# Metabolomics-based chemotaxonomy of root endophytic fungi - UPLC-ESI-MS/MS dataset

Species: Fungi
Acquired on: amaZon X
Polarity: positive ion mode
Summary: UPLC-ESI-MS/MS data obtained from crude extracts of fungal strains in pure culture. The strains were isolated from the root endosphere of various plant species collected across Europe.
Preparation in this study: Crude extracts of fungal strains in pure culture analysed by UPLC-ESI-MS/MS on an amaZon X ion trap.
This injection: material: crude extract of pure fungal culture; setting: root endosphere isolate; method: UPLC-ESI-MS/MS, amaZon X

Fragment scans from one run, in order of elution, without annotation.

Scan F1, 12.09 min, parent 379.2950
129.097 ... 13
133.115 ... 11
143.101 ... 13
155.140 ... 10
157.115 ... 68
159.117 ... 100
160.130 ... 16
171.093 ... 98
172.094 ... 15
183.169 ... 17
185.118 ... 23
195.108 ... 57
197.158 ... 46
199.123 ... 18
209.088 ... 9
211.162 ... 21
223.162 ... 12
251.159 ... 44
252.215 ... 10
253.173 ... 72
254.151 ... 13
279.219 ... 11
293.215 ... 47
295.172 ... 16
307.178 ... 11
309.236 ... 15
335.188 ... 10
361.309 ... 12

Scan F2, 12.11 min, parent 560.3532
215.161 ... 14
257.108 ... 9
285.153 ... 13
364.194 ... 9
375.252 ... 14
381.285 ... 22
383.222 ... 28
391.229 ... 63
392.274 ... 11
393.314 ... 17
399.300 ... 12
401.018 ... 11
401.323 ... 28
409.273 ... 45
410.342 ... 13
427.277 ... 92
428.238 ... 19
439.323 ... 15
514.026 ... 10
515.127 ... 25
517.252 ... 12
525.423 ... 11
526.190 ... 10
541.322 ... 30
541.866 ... 10
542.266 ... 100
542.865 ... 14
543.240 ... 44

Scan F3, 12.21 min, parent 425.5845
175.159 ... 3
189.090 ... 10
193.149 ... 2
213.095 ... 6
229.127 ... 2
231.128 ... 11
283.106 ... 3
295.194 ... 3
301.149 ... 3
310.062 ... 2
325.180 ... 3
327.151 ... 2
338.284 ... 2
343.202 ... 2
351.282 ... 3
355.135 ... 2
363.234 ... 3
379.222 ... 7
381.343 ... 3
389.248 ... 4
397.286 ... 13
407.258 ... 100
408.305 ... 21
409.265 ... 5

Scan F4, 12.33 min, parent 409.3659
175.145 ... 5
187.109 ... 5
195.043 ... 6
199.121 ... 10
200.138 ... 3
209.142 ... 5
211.146 ... 69
212.124 ... 12
213.116 ... 7
225.115 ... 6
245.151 ... 8
251.171 ... 9
252.263 ... 3
253.126 ... 5
254.169 ... 5
265.177 ... 7
267.169 ... 6
269.154 ... 100
270.146 ... 21
281.210 ... 4
285.141 ... 12
307.222 ... 4
321.131 ... 6
339.202 ... 3
390.761 ... 7
391.267 ... 40
392.199 ... 7
392.353 ... 3

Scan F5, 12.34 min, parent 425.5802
189.051 ... 5
193.158 ... 4
203.231 ... 3
231.043 ... 4
244.227 ... 4
265.175 ... 3
284.320 ... 21
285.136 ... 5
295.172 ... 4
301.147 ... 9
311.178 ... 3
312.377 ... 12
328.171 ... 3
337.213 ... 5
340.230 ... 3
353.147 ... 3
355.163 ... 4
379.272 ... 6
380.246 ... 4
381.329 ... 11
389.298 ... 7
391.221 ... 10
397.168 ... 3
406.136 ... 8
406.779 ... 5
407.264 ... 100
408.251 ... 31
409.278 ... 13

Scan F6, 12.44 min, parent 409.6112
143.107 ... 8
162.132 ... 6
173.104 ... 7
189.059 ... 6
195.053 ... 10
199.121 ... 9
209.101 ... 6
211.108 ... 61
212.149 ... 11
213.139 ... 12
227.097 ... 6
239.198 ... 7
241.150 ... 6
251.092 ... 15
265.096 ... 10
267.159 ... 15
268.171 ... 6
269.166 ... 69
270.122 ... 12
283.163 ... 13
285.151 ... 16
320.226 ... 6
321.217 ... 8
363.052 ... 7
390.304 ... 12
390.709 ... 13
391.255 ... 100
392.281 ... 17

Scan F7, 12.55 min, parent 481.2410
283.147 ... 12
303.055 ... 5
318.090 ... 7
319.088 ... 6
334.167 ... 2
355.219 ... 15
356.230 ... 4
357.238 ... 4
415.304 ... 3
433.251 ... 27
434.226 ... 7
435.287 ... 6
443.246 ... 50
444.226 ... 15
446.205 ... 2
461.229 ... 100
462.208 ... 31
463.244 ... 7
464.308 ... 2
465.284 ... 16

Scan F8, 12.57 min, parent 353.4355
104.085 ... 28
139.178 ... 28
181.053 ... 20
191.147 ... 19
194.147 ... 24
214.962 ... 18
229.147 ... 29
268.178 ... 22
306.224 ... 36
317.209 ... 49
323.803 ... 20
332.865 ... 38
334.064 ... 79
335.305 ... 100
335.898 ... 75
336.213 ... 32
339.116 ... 21

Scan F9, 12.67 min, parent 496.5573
177.057 ... 4
283.141 ... 29
284.105 ... 4
285.124 ... 2
327.160 ... 2
369.209 ... 2
381.214 ... 9
439.153 ... 2
448.947 ... 2
451.418 ... 3
462.327 ... 2
477.292 ... 5
478.119 ... 2
478.372 ... 2
478.978 ... 17
479.336 ... 100
480.315 ... 20

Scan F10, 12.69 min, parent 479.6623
176.971 ... 7
247.076 ... 10
283.142 ... 10
319.092 ... 7
329.266 ... 9
343.215 ... 10
355.165 ... 43
371.220 ... 8
387.214 ... 8
392.846 ... 7
433.224 ... 31
434.344 ... 66
435.337 ... 14
443.243 ... 53
444.213 ... 11
445.348 ... 13
447.426 ... 8
448.378 ... 6
451.258 ... 27
460.099 ... 8
460.372 ... 9
460.773 ... 7
461.215 ... 100
462.209 ... 25
462.387 ... 6
463.146 ... 21
463.301 ... 6
466.143 ... 8

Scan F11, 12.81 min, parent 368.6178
119.126 ... 9
159.116 ... 7
168.010 ... 5
169.053 ... 6
175.088 ... 12
189.074 ... 6
203.104 ... 5
229.115 ... 4
235.085 ... 5
239.118 ... 6
241.138 ... 8
247.184 ... 5
254.180 ... 6
269.100 ... 8
273.150 ... 5
281.209 ... 6
283.272 ... 4
285.148 ... 5
295.115 ... 8
299.116 ... 5
301.235 ... 10
323.127 ... 36
323.351 ... 5
324.296 ... 16
349.296 ... 14
350.084 ... 7
351.211 ... 100
352.242 ... 9

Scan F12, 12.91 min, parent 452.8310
184.201 ... 6
239.144 ... 8
295.079 ... 2
309.102 ... 5
311.324 ... 2
312.371 ... 100
313.370 ... 20
325.121 ... 6
411.241 ... 6
413.237 ... 10
431.709 ... 2
432.052 ... 3
432.406 ... 3
434.090 ... 2
434.446 ... 2
434.928 ... 3
435.258 ... 22
435.984 ... 2
436.399 ... 8
437.329 ... 3

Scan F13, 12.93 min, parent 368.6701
158.866 ... 7
175.124 ... 8
199.129 ... 9
223.241 ... 8
240.235 ... 12
263.114 ... 12
267.187 ... 12
269.191 ... 10
283.022 ... 9
298.890 ... 12
307.074 ... 11
312.266 ... 15
313.057 ... 16
323.263 ... 15
324.349 ... 100
325.186 ... 9
325.837 ... 13
333.367 ... 22
345.921 ... 23
347.865 ... 18
349.174 ... 48
349.346 ... 7
349.723 ... 12
349.867 ... 8
350.236 ... 22
351.198 ... 50
351.869 ... 9
365.928 ... 9

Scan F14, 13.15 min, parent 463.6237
171.170 ... 10
294.797 ... 8
296.991 ... 4
305.003 ... 7
311.210 ... 4
319.212 ... 7
333.245 ... 12
349.158 ... 5
355.200 ... 100
356.233 ... 21
357.115 ... 6
361.116 ... 4
385.307 ... 7
391.248 ... 4
395.223 ... 8
403.296 ... 4
413.397 ... 4
417.068 ... 7
418.451 ... 4
419.339 ... 6
427.353 ... 5
429.315 ... 5
445.216 ... 22
446.248 ... 27
447.182 ... 23
454.093 ... 4
455.004 ... 9
460.866 ... 4

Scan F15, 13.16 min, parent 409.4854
126.128 ... 4
162.157 ... 4
171.195 ... 6
190.112 ... 5
191.106 ... 4
211.137 ... 4
213.216 ... 5
223.232 ... 8
225.076 ... 5
249.124 ... 16
250.091 ... 4
257.180 ... 5
265.122 ... 17
267.112 ... 21
279.050 ... 7
283.171 ... 11
284.164 ... 9
285.135 ... 4
293.319 ... 5
303.219 ... 6
321.151 ... 10
322.208 ... 5
349.202 ... 4
363.222 ... 7
367.211 ... 5
373.321 ... 7
391.258 ... 100
392.285 ... 24

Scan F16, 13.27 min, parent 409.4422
125.125 ... 9
147.096 ... 3
171.079 ... 5
189.074 ... 3
190.055 ... 4
213.123 ... 5
223.074 ... 4
225.167 ... 3
243.112 ... 4
249.142 ... 4
255.165 ... 3
265.140 ... 4
267.172 ... 7
269.079 ... 3
283.094 ... 14
285.124 ... 7
286.099 ... 3
293.062 ... 4
340.147 ... 3
346.313 ... 4
362.125 ... 3
363.232 ... 8
364.255 ... 10
366.353 ... 4
390.203 ... 8
391.290 ... 100
391.987 ... 4
392.251 ... 21

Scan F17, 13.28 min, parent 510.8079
228.223 ... 4
255.167 ... 3
256.273 ... 27
265.096 ... 2
283.284 ... 28
284.199 ... 5
311.327 ... 7
327.128 ... 12
343.236 ... 2
365.080 ... 2
429.366 ... 3
450.344 ... 2
463.261 ... 4
465.304 ... 4
474.267 ... 2
479.227 ... 3
491.418 ... 4
492.409 ... 6
493.349 ... 100
494.319 ... 26
495.297 ... 12

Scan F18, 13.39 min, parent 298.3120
100.109 ... 33
120.105 ... 26
121.084 ... 39
129.084 ... 27
134.009 ... 38
138.179 ... 40
177.212 ... 24
181.100 ... 57
183.084 ... 36
187.178 ... 27
194.994 ... 27
210.203 ... 37
229.104 ... 56
233.116 ... 29
240.076 ... 69
241.146 ... 40
250.831 ... 56
252.834 ... 54
254.178 ... 25
254.803 ... 44
256.178 ... 41
263.116 ... 27
264.054 ... 60
279.032 ... 77
280.022 ... 42
281.104 ... 100
283.068 ... 35
295.991 ... 64

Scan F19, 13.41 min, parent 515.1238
240.207 ... 11
256.215 ... 11
257.306 ... 20
283.274 ... 32
284.237 ... 11
316.810 ... 12
327.196 ... 17
328.168 ... 21
355.229 ... 15
371.133 ... 12
395.361 ... 16
397.254 ... 15
398.358 ... 10
399.228 ... 10
435.283 ... 17
453.301 ... 10
455.291 ... 15
477.343 ... 10
479.231 ... 11
486.345 ... 12
495.205 ... 29
496.318 ... 62
497.288 ... 34
498.215 ... 16
504.844 ... 100
505.308 ... 52
505.830 ... 20
506.330 ... 11

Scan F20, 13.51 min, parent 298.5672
102.073 ... 58
163.115 ... 15
173.155 ... 33
176.969 ... 14
182.053 ... 23
196.147 ... 52
201.085 ... 30
212.116 ... 26
217.896 ... 22
219.144 ... 19
250.748 ... 44
252.805 ... 43
253.241 ... 48
261.178 ... 32
263.175 ... 53
269.897 ... 26
270.157 ... 16
277.806 ... 29
279.179 ... 100
280.182 ... 93
281.129 ... 40

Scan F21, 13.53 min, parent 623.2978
323.336 ... 12
391.235 ... 9
393.174 ... 6
403.194 ... 6
407.233 ... 6
409.319 ... 8
431.286 ... 17
447.289 ... 9
463.247 ... 9
475.368 ... 7
476.228 ... 5
477.266 ... 11
491.320 ... 5
493.209 ... 100
494.202 ... 28
495.164 ... 6
497.132 ... 5
509.253 ... 6
511.217 ... 81
512.211 ... 24
558.120 ... 7
577.351 ... 7
578.174 ... 8
603.390 ... 10
604.414 ... 15
604.952 ... 14
605.328 ... 22
607.370 ... 6

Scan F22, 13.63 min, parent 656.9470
265.128 ... 4
283.136 ... 3
309.119 ... 3
313.273 ... 9
323.199 ... 3
327.258 ... 3
353.148 ... 3
356.907 ... 2
357.268 ... 6
415.169 ... 16
459.234 ... 4
467.412 ... 2
551.202 ... 5
551.422 ... 3
579.212 ... 2
595.169 ... 4
595.382 ... 3
596.229 ... 2
639.386 ... 100
640.061 ... 3
640.380 ... 31
641.070 ... 3
641.313 ... 3

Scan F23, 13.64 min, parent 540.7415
239.270 ... 2
256.276 ... 88
257.289 ... 14
258.232 ... 3
274.174 ... 2
274.338 ... 2
283.244 ... 26
284.306 ... 40
285.204 ... 8
297.163 ... 2
311.285 ... 100
312.271 ... 16
314.337 ... 3
327.156 ... 13
330.106 ... 2
485.354 ... 17
495.102 ... 3
521.409 ... 4
522.269 ... 24
522.417 ... 4
522.983 ... 12
523.393 ... 13
523.944 ... 3
524.353 ... 4
525.317 ... 3
532.053 ... 2

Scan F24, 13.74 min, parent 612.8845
255.251 ... 87
256.255 ... 21
265.099 ... 8
283.302 ... 90
284.295 ... 23
285.286 ... 4
307.295 ... 33
311.162 ... 4
314.226 ... 3
327.124 ... 4
334.209 ... 4
355.019 ... 15
356.030 ... 14
356.977 ... 12
357.429 ... 8
358.303 ... 6
371.142 ... 19
372.110 ... 6
415.170 ... 25
467.403 ... 3
498.187 ... 4
544.660 ... 4
566.578 ... 5
577.358 ... 4
594.383 ... 3
595.343 ... 100
596.348 ... 29
597.316 ... 22

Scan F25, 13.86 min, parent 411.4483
161.118 ... 18
173.149 ... 21
175.139 ... 9
191.118 ... 23
195.045 ... 9
199.176 ... 8
201.142 ... 8
213.105 ... 11
225.142 ... 9
231.151 ... 21
251.179 ... 8
259.150 ... 12
267.165 ... 13
269.130 ... 41
270.191 ... 9
283.140 ... 10
285.173 ... 66
286.170 ... 15
287.137 ... 100
288.146 ... 20
309.305 ... 9
323.200 ... 17
341.175 ... 33
353.251 ... 11
354.232 ... 11
393.296 ... 62
394.308 ... 20
395.249 ... 16

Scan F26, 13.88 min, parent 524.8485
183.018 ... 3
221.153 ... 6
239.111 ... 4
270.340 ... 7
283.330 ... 9
309.117 ... 3
311.189 ... 3
315.198 ... 6
326.356 ... 4
327.164 ... 62
337.179 ... 4
352.236 ... 2
358.388 ... 4
395.148 ... 3
421.300 ... 4
463.277 ... 3
465.378 ... 3
466.398 ... 3
467.361 ... 7
478.379 ... 6
479.221 ... 3
483.199 ... 3
505.408 ... 4
506.479 ... 6
507.331 ... 100
508.381 ... 45
508.941 ... 5
509.308 ... 51

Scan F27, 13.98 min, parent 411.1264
133.116 ... 9
147.083 ... 7
189.104 ... 9
201.171 ... 5
211.098 ... 5
217.096 ... 9
229.111 ... 7
265.168 ... 6
267.184 ... 8
269.257 ... 10
283.160 ... 35
284.163 ... 15
285.145 ... 100
286.163 ... 20
287.127 ... 12
297.142 ... 5
311.139 ... 6
321.214 ... 9
339.173 ... 20
340.202 ... 7
353.218 ... 57
354.255 ... 8
391.282 ... 26
392.183 ... 9
392.386 ... 8
393.255 ... 36
394.236 ... 11
395.268 ... 9

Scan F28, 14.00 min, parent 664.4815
269.279 ... 4
270.277 ... 2
283.284 ... 13
307.236 ... 3
309.268 ... 4
490.302 ... 5
491.271 ... 3
495.254 ... 19
496.221 ... 12
497.239 ... 5
522.742 ... 3
533.399 ... 3
543.341 ... 5
544.365 ... 3
551.261 ... 64
552.247 ... 26
553.282 ... 10
566.366 ... 3
607.330 ... 100
608.274 ... 31
609.184 ... 3
611.331 ... 3
629.352 ... 3
644.457 ... 5
645.158 ... 3
646.419 ... 3
647.362 ... 7
648.560 ... 3

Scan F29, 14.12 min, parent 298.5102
123.116 ... 68
124.866 ... 18
148.958 ... 10
154.022 ... 56
180.177 ... 100
182.084 ... 11
199.052 ... 12
213.170 ... 26
247.303 ... 25
252.892 ... 73
254.042 ... 3
261.178 ... 17
262.240 ... 9
263.207 ... 43
268.272 ... 24
279.163 ... 82
281.004 ... 31
281.225 ... 7
281.959 ... 41

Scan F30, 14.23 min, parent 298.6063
113.134 ... 29
117.022 ... 22
133.053 ... 38
134.147 ... 23
142.053 ... 23
184.896 ... 100
193.086 ... 48
197.241 ... 100
201.022 ... 27
206.772 ... 23
211.084 ... 36
213.022 ... 36
220.271 ... 29
223.084 ... 68
226.272 ... 29
236.209 ... 21
239.084 ... 51
252.811 ... 48
253.215 ... 21
255.241 ... 69
263.147 ... 42
267.086 ... 21
268.334 ... 39
270.340 ... 79
278.764 ... 61
280.336 ... 38
281.088 ... 49
282.147 ... 75

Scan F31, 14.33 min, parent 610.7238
268.963 ... 11
269.935 ... 4
270.923 ... 2
284.969 ... 8
285.921 ... 2
354.994 ... 100
356.003 ... 31
356.978 ... 10

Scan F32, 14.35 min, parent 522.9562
193.178 ... 3
268.301 ... 6
270.310 ... 98
271.227 ... 13
272.321 ... 3
296.339 ... 9
298.331 ... 100
299.332 ... 36
505.392 ... 4
507.323 ... 3

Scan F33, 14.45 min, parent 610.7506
268.937 ... 17
269.977 ... 4
271.000 ... 3
284.936 ... 9
285.995 ... 3
355.023 ... 100
356.012 ... 31
357.002 ... 17

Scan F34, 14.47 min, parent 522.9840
189.052 ... 4
256.098 ... 5
263.163 ... 6
268.257 ... 10
270.313 ... 99
271.324 ... 14
283.246 ... 8
286.241 ... 4
293.147 ... 8
298.336 ... 100
299.349 ... 29
349.122 ... 7
351.179 ... 6
353.273 ... 5
401.209 ... 7
409.297 ... 5
410.255 ... 5
421.213 ... 5
451.354 ... 11
463.099 ... 5
477.372 ... 11
479.277 ... 10
503.376 ... 8
504.230 ... 29
504.745 ... 5
505.264 ... 24
506.295 ... 7
507.305 ... 20

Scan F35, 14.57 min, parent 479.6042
168.036 ... 7
176.977 ... 7
197.110 ... 63
198.062 ... 11
229.170 ... 6
239.116 ... 13
265.237 ... 6
295.208 ... 10
300.125 ... 9
301.108 ... 11
349.141 ... 6
397.296 ... 12
407.167 ... 6
419.230 ... 6
429.450 ... 6
433.330 ... 16
434.377 ... 8
435.289 ... 15
443.291 ... 6
451.204 ... 10
460.244 ... 12
460.955 ... 15
461.292 ... 63
462.294 ... 23
462.468 ... 6
463.271 ... 100
463.416 ... 11
464.277 ... 9

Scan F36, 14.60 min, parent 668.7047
283.283 ... 87
284.337 ... 10
309.272 ... 11
311.274 ... 80
312.337 ... 21
355.064 ... 25
356.032 ... 8
387.161 ... 11
388.188 ... 8
395.327 ... 7
429.061 ... 100
430.022 ... 39
431.067 ... 25
593.419 ... 67
594.385 ... 38
595.389 ... 8
607.430 ... 8
625.297 ... 37
629.416 ... 10
630.324 ... 11
631.403 ... 18
632.345 ... 9
633.289 ... 7
649.326 ... 18
650.520 ... 12
651.344 ... 12
652.470 ... 8
663.409 ... 14

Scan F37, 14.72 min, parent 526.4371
163.002 ... 2
177.100 ... 2
227.238 ... 2
239.062 ... 2
264.992 ... 2
283.198 ... 4
284.295 ... 3
315.180 ... 4
327.169 ... 79
328.175 ... 14
457.348 ... 2
465.230 ... 4
479.417 ... 3
481.335 ... 3
499.011 ... 4
507.333 ... 5
508.311 ... 8
508.494 ... 4
509.291 ... 100
510.347 ... 24
511.156 ... 3

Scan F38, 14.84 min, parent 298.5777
108.146 ... 9
111.111 ... 55
115.083 ... 15
125.122 ... 36
132.897 ... 36
154.178 ... 65
167.142 ... 9
172.928 ... 44
189.240 ... 12
195.052 ... 12
195.243 ... 37
213.053 ... 35
219.083 ... 30
220.084 ... 22
221.210 ... 11
225.034 ... 37
237.147 ... 18
241.223 ... 25
251.084 ... 54
251.959 ... 15
256.270 ... 8
263.272 ... 52
268.303 ... 38
270.247 ... 31
278.776 ... 79
279.266 ... 63
280.153 ... 100

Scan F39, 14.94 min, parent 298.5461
127.147 ... 69
156.147 ... 17
175.115 ... 12
179.990 ... 14
181.022 ... 10
186.209 ... 15
187.084 ... 33
191.065 ... 23
211.176 ... 10
237.116 ... 12
241.143 ... 5
250.768 ... 3
251.086 ... 12
252.833 ... 11
260.991 ... 19
262.981 ... 26
279.166 ... 100
280.193 ... 97
280.746 ... 4
281.101 ... 70
282.053 ... 14

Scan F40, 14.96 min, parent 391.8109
149.059 ... 10
161.191 ... 7
171.080 ... 8
173.085 ... 40
174.147 ... 4
195.111 ... 8
199.045 ... 4
209.116 ... 4
211.100 ... 10
213.134 ... 5
223.094 ... 8
225.159 ... 9
231.130 ... 4
237.149 ... 10
247.104 ... 5
251.081 ... 12
252.073 ... 5
265.120 ... 100
266.134 ... 87
267.167 ... 58
268.138 ... 8
279.113 ... 5
293.173 ... 4
307.176 ... 16
308.254 ... 4
321.227 ... 13
373.241 ... 5
375.303 ... 6

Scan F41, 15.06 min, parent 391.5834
149.010 ... 33
166.960 ... 6
168.175 ... 5
173.076 ... 40
175.136 ... 6
185.116 ... 5
195.152 ... 27
201.068 ... 11
209.108 ... 6
211.062 ... 17
213.059 ... 7
237.094 ... 14
247.077 ... 6
249.164 ... 6
251.028 ... 40
265.126 ... 100
266.164 ... 41
267.137 ... 23
279.121 ... 17
293.260 ... 9
303.236 ... 7
307.227 ... 17
321.076 ... 9
330.900 ... 6
347.287 ... 7
373.148 ... 13
375.036 ... 6
375.309 ... 7

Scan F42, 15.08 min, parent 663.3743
255.176 ... 4
269.186 ... 6
283.292 ... 44
284.261 ... 9
295.221 ... 3
405.279 ... 5
406.240 ... 2
489.361 ... 18
490.292 ... 3
490.541 ... 2
491.286 ... 4
495.229 ... 33
496.271 ... 18
543.357 ... 5
549.240 ... 3
551.285 ... 100
552.305 ... 29
553.344 ... 2
607.304 ... 95
608.259 ... 20
644.483 ... 3
645.311 ... 4
646.362 ... 3
647.287 ... 3
661.498 ... 2

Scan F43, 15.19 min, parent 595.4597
213.207 ... 4
255.154 ... 32
256.128 ... 4
257.233 ... 3
270.254 ... 3
271.123 ... 22
309.342 ... 5
311.181 ... 3
312.035 ... 3
313.170 ... 100
314.254 ... 14
327.165 ... 2
343.189 ... 5
344.241 ... 4
383.197 ... 3
524.488 ... 3
535.439 ... 3
558.397 ... 2
575.391 ... 3
576.287 ... 9
576.672 ... 3
577.386 ... 9
578.247 ... 5
578.551 ... 7
579.314 ... 12
584.085 ... 2
585.558 ... 3
593.489 ... 7

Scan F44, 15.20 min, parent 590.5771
241.270 ... 4
255.257 ... 22
256.192 ... 3
283.305 ... 9
284.265 ... 3
291.170 ... 5
323.291 ... 100
324.285 ... 25
381.167 ... 3
570.406 ... 2
571.511 ... 3
572.316 ... 8
573.248 ... 78
573.462 ... 15
574.270 ... 19
575.095 ... 4
588.257 ... 3

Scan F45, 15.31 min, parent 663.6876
495.233 ... 21
496.270 ... 18
497.305 ... 4
551.309 ... 74
552.269 ... 29
553.301 ... 6
607.332 ... 100
608.290 ... 29
609.435 ... 2

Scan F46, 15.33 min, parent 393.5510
134.081 ... 22
149.124 ... 6
155.052 ... 7
167.045 ... 7
169.077 ... 5
171.081 ... 15
173.076 ... 100
174.090 ... 11
187.038 ... 7
195.119 ... 14
199.051 ... 11
211.136 ... 8
213.104 ... 32
223.201 ... 7
225.086 ... 10
227.212 ... 8
239.124 ... 7
249.106 ... 7
251.167 ... 10
267.214 ... 15
268.181 ... 33
269.160 ... 23
291.145 ... 6
305.272 ... 13
323.260 ... 5
375.211 ... 21
376.288 ... 5
377.283 ... 55

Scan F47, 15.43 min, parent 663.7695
495.249 ... 26
496.225 ... 15
497.258 ... 3
551.279 ... 74
552.243 ... 35
553.297 ... 5
607.321 ... 100
607.927 ... 3
608.264 ... 25
609.287 ... 3

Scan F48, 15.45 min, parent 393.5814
143.082 ... 3
171.098 ... 3
173.140 ... 3
185.193 ... 3
195.169 ... 3
197.141 ... 3
199.112 ... 6
211.135 ... 5
213.119 ... 4
223.141 ... 3
224.155 ... 3
225.172 ... 3
227.185 ... 2
251.142 ... 5
253.134 ... 4
265.239 ... 3
267.145 ... 28
268.151 ... 100
269.138 ... 41
270.172 ... 4
283.216 ... 2
291.061 ... 3
297.201 ... 3
309.194 ... 9
335.239 ... 17
375.302 ... 9

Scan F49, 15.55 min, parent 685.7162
228.960 ... 28
354.991 ... 61
363.680 ... 26
393.303 ... 21
429.016 ... 100
430.011 ... 31
431.084 ... 51
453.280 ... 21
471.303 ... 19
481.681 ... 21
489.209 ... 30
495.278 ... 51
510.993 ... 39
511.960 ... 29
515.201 ... 31
515.364 ... 22
541.369 ... 17
557.190 ... 20
565.459 ... 21
585.428 ... 18
640.241 ... 20
640.552 ... 34
663.429 ... 37
665.210 ... 28
667.382 ... 24
668.299 ... 17
669.307 ... 19
674.708 ... 29

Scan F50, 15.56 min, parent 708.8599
227.242 ... 2
551.380 ... 3
552.340 ... 3
607.354 ... 35
608.314 ... 24
609.310 ... 3
663.417 ... 100
663.709 ... 4
664.360 ... 37
665.358 ... 4

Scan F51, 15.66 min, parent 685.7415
300.270 ... 9
318.303 ... 13
354.968 ... 18
356.169 ... 10
360.782 ... 12
374.272 ... 11
375.242 ... 11
383.239 ... 12
390.897 ... 9
397.225 ... 9
413.031 ... 9
428.655 ... 10
429.044 ... 100
430.011 ... 29
430.929 ... 14
455.304 ... 15
467.345 ... 14
489.305 ... 9
495.425 ... 12
526.897 ... 9
551.803 ... 18
561.629 ... 11
585.229 ... 9
612.307 ... 9
667.419 ... 15
668.173 ... 20
669.440 ... 38
671.959 ... 12
